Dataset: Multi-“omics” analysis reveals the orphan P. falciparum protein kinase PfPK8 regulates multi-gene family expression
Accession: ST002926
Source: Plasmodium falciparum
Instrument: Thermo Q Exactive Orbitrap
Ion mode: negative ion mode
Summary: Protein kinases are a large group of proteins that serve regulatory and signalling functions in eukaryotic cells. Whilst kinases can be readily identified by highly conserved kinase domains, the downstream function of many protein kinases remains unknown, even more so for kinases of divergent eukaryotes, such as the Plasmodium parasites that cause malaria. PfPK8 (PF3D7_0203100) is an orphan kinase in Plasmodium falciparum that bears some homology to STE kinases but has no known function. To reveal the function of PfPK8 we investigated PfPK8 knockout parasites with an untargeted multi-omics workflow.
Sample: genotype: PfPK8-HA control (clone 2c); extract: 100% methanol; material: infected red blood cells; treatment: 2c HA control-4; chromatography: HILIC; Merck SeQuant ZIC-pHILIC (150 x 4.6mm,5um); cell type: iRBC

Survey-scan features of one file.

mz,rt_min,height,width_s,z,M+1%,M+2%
145.062,14.97,1.9e7,11,1,6,1
261.038,14.97,1.0e7,11,1,7,2
127.051,14.97,6.7e5,11,-,-,-
291.131,14.97,4.9e5,8,1,12,-
168.043,15.02,1.4e6,18,1,5,-
290.044,15.05,8.9e5,12,-,-,-
334.033,15.08,1.6e6,12,1,15,-
429.058,15.12,5.2e6,13,1,15,3
171.041,15.12,2.3e6,13,1,8,2
211.001,15.12,8.5e5,14,1,7,-
276.988,15.13,4.3e6,13,1,6,2
189.052,15.13,1.3e6,13,1,9,-
428.026,15.15,6.2e5,13,1,22,4
229.083,15.16,1.8e7,15,1,10,1
131.046,15.16,6.7e6,14,1,4,1
145.014,15.18,2.3e7,14,1,6,1
101.024,15.18,3.0e6,14,1,4,1
487.100,15.18,2.0e6,13,1,17,5
347.040,15.20,4.3e6,13,1,13,2
483.184,15.24,2.5e6,13,1,24,5
597.350,15.24,4.7e5,18,-,-,-
203.067,15.26,1.4e6,13,1,9,-
94.980,15.28,4.5e5,172,-,-,-
242.151,15.32,1.6e6,19,1,13,-
229.012,15.32,1.2e6,17,1,6,-
233.078,15.32,5.4e5,17,1,10,-
514.325,15.38,7.9e5,12,1,27,6
219.062,15.44,1.0e6,7,1,8,-
246.073,15.44,8.0e5,11,1,8,-
216.928,15.46,5.8e5,7,-,-,-
344.050,15.46,5.2e5,7,-,-,-
314.906,15.48,6.4e5,14,-,-,-
326.989,15.48,6.3e5,9,1,7,-
412.883,15.49,8.9e5,15,-,-,-
510.858,15.51,4.8e5,12,-,-,-
96.969,15.54,4.6e7,5,-,-,-
214.049,15.56,9.2e5,14,1,4,-
488.877,15.58,4.1e6,12,-,-,-
586.854,15.58,2.1e6,12,-,-,-
414.846,15.58,1.3e6,13,1,6,-
684.831,15.58,1.0e6,10,-,-,-
782.808,15.58,5.4e5,9,-,-,-
390.900,15.59,8.4e6,13,-,-,-
512.822,15.59,1.8e6,12,1,7,6
230.991,15.59,1.1e6,13,-,-,-
610.799,15.59,8.8e5,13,-,-,-
96.969,15.61,6.0e7,9,1,0,1
194.946,15.61,5.1e7,14,1,0,2
292.923,15.61,2.8e7,14,1,1,3
322.044,15.61,1.6e6,12,1,14,-
158.025,15.61,6.4e5,13,2,11,-
420.021,15.61,6.0e5,11,1,8,-
176.936,15.62,1.9e7,13,-,-,-
415.035,15.62,1.2e6,11,1,13,-
317.058,15.64,3.3e6,13,1,11,-
158.925,15.64,6.0e5,13,-,-,-
115.004,15.65,1.7e6,15,1,5,-
194.965,15.65,8.9e5,14,-,-,-
133.014,15.67,2.9e7,14,1,5,1
96.963,15.67,1.4e6,6,-,-,-
194.928,15.67,8.9e5,9,-,-,-
96.979,15.67,6.2e5,10,-,-,-
104.035,15.69,7.2e5,12,-,-,-
196.895,15.69,4.8e5,4,-,-,-
629.896,15.70,9.4e5,8,-,-,-
727.873,15.70,6.2e5,8,-,-,-
825.851,15.70,4.9e5,6,-,-,-
531.919,15.72,1.3e6,10,1,5,6
133.025,15.72,5.7e5,15,-,-,-
259.022,15.72,4.5e5,15,1,7,-
868.892,15.74,4.6e5,7,-,-,-
433.942,15.75,8.8e5,15,-,-,-
672.938,15.77,9.8e5,11,1,9,6
770.915,15.77,8.4e5,10,1,9,7
140.012,15.78,1.6e7,13,1,2,1
237.989,15.78,4.4e6,14,1,3,2
335.966,15.78,1.0e6,14,1,4,-
574.961,15.78,5.7e5,11,-,-,-
911.935,15.78,4.8e5,9,-,-,-
281.031,15.80,8.7e5,10,1,5,-
813.958,15.80,5.9e5,9,1,12,5
715.981,15.82,5.9e5,10,1,12,-
346.126,15.86,5.8e5,12,1,15,-
333.059,15.86,5.4e5,12,1,10,-
565.048,15.99,5.8e6,13,1,18,5
387.010,15.99,5.8e5,12,1,11,3
289.033,16.01,1.1e6,13,1,9,2
402.995,16.11,1.6e6,12,1,11,3
445.053,16.13,6.2e6,12,1,14,3
184.002,16.15,1.6e6,11,1,3,2
281.979,16.16,5.3e5,12,1,5,-
96.969,16.18,4.3e6,6,-,-,-
387.117,16.25,2.4e6,13,1,14,3
189.052,16.28,2.2e6,12,1,7,1
260.125,16.33,1.3e6,11,1,12,-
175.036,16.35,2.6e6,10,1,5,2
132.030,16.35,9.8e5,11,1,4,-
362.051,16.43,3.1e6,12,1,12,3
742.069,16.50,8.4e5,13,1,25,-
372.141,16.57,1.6e6,12,1,18,3
259.022,16.57,1.1e6,13,1,8,2
184.986,16.58,6.0e5,24,-,-,-
241.012,16.70,1.1e6,11,1,7,2
96.969,16.72,2.4e6,18,-,-,-
202.120,16.72,5.0e5,16,1,11,-
338.067,16.80,1.0e6,11,1,13,5
96.960,16.87,1.4e6,9,-,-,-
261.073,16.90,1.0e6,19,-,-,-
179.056,16.96,1.0e6,12,1,7,1
259.022,16.97,1.4e6,11,1,8,2
356.989,16.99,4.6e5,11,1,9,5
549.297,17.00,1.1e6,70,1,30,9
775.466,17.00,4.9e5,87,1,45,-
229.047,17.02,4.8e5,12,1,8,-
247.057,17.04,2.1e6,12,1,9,2
345.023,17.04,5.3e5,11,1,10,5
96.960,17.07,2.3e6,18,-,-,-
709.115,17.13,9.1e5,12,1,27,18
611.145,17.14,3.6e6,12,1,26,13
96.969,17.26,1.5e6,27,-,-,-
96.960,17.38,2.8e6,8,-,-,-
216.909,17.50,1.7e6,15,-,-,-
196.923,17.50,6.8e5,11,-,-,-
194.928,17.52,8.1e6,11,-,-,-
96.960,17.52,6.3e6,15,1,0,5
118.942,17.52,5.4e5,64,-,-,-
191.020,17.70,6.6e6,14,1,6,2
354.061,17.72,1.2e6,12,1,12,5
96.969,17.73,1.2e6,16,-,-,-
96.969,18.09,1.1e6,8,-,-,-
422.087,18.11,5.0e5,12,1,18,6
96.960,18.23,1.1e6,8,-,-,-
96.969,18.23,1.1e6,18,-,-,-
96.969,18.48,9.9e5,19,-,-,-
96.960,18.85,7.8e5,23,-,-,-
96.960,19.30,7.0e5,26,-,-,-
96.969,19.50,8.4e5,26,-,-,-
96.960,19.67,5.7e5,7,-,-,-
514.326,19.68,6.0e5,160,-,-,-
513.329,19.75,5.7e5,190,-,-,-
96.969,19.95,7.2e5,7,-,-,-
96.960,20.00,6.0e5,21,-,-,-
96.969,20.01,7.2e5,7,-,-,-
96.960,20.11,5.9e5,13,-,-,-
96.969,20.20,7.2e5,8,-,-,-
96.960,20.29,6.1e5,13,-,-,-
96.969,20.34,7.3e5,15,-,-,-
96.969,20.47,6.8e5,8,-,-,-
96.969,20.62,6.5e5,21,-,-,-
96.960,20.81,5.8e5,9,-,-,-
307.151,21.17,6.1e5,31,-,-,-
96.969,21.24,5.7e5,20,-,-,-
96.960,21.52,4.6e5,7,-,-,-
96.969,21.68,5.3e5,17,-,-,-
96.969,22.15,4.6e5,9,-,-,-
96.969,22.31,5.0e5,4,-,-,-
96.969,22.40,4.5e5,7,-,-,-
96.969,22.61,4.7e5,22,-,-,-
145.098,22.68,3.6e6,11,1,7,-
96.969,23.12,4.6e5,16,-,-,-
195.086,23.66,5.0e5,24,1,8,-
173.104,23.68,6.6e6,20,1,6,1
131.083,23.68,4.9e5,19,1,8,-
100.985,26.08,1.9e7,7,-,-,-
100.985,26.15,2.6e7,4,-,-,-
162.960,26.16,1.6e7,17,1,1,1
268.924,26.16,4.0e6,18,-,-,-
484.850,26.16,2.1e6,14,-,-,-
190.955,26.16,2.0e6,17,-,-,-
378.886,26.16,1.7e6,14,-,-,-
256.927,26.16,1.0e6,15,-,-,-
389.876,26.16,5.2e5,11,-,-,-
228.908,26.16,5.0e5,8,-,-,-
122.958,26.16,5.0e5,17,-,-,-
166.957,26.18,1.4e7,19,-,-,-
144.975,26.18,1.3e7,21,-,-,-
184.968,26.18,1.1e7,21,-,-,-
150.962,26.18,2.1e6,17,-,-,-
168.973,26.18,1.3e6,18,-,-,-
228.956,26.18,1.0e6,16,-,-,-
685.776,26.18,8.7e5,18,-,-,-
356.904,26.18,8.1e5,12,-,-,-
100.992,26.18,6.8e5,16,-,-,-
122.976,26.18,6.7e5,12,-,-,-
348.888,26.18,5.3e5,15,-,-,-
654.787,26.18,5.3e5,13,-,-,-
122.960,26.18,4.6e5,15,-,-,-
1036.653,26.18,4.5e5,17,-,-,-
579.811,26.21,1.1e6,17,1,7,-
665.778,26.21,1.0e6,17,-,-,-
908.707,26.21,5.6e5,16,-,-,-
246.942,26.21,5.0e5,17,-,-,-
400.868,26.23,2.9e7,15,1,5,2
334.896,26.23,2.5e7,16,-,-,-
506.832,26.23,6.8e6,15,1,8,-
612.796,26.23,6.5e6,14,1,9,-
824.725,26.23,4.3e6,15,1,10,7
546.824,26.23,2.6e6,15,1,8,6
718.761,26.23,1.7e6,15,-,-,-
348.387,26.23,9.2e5,14,-,-,-
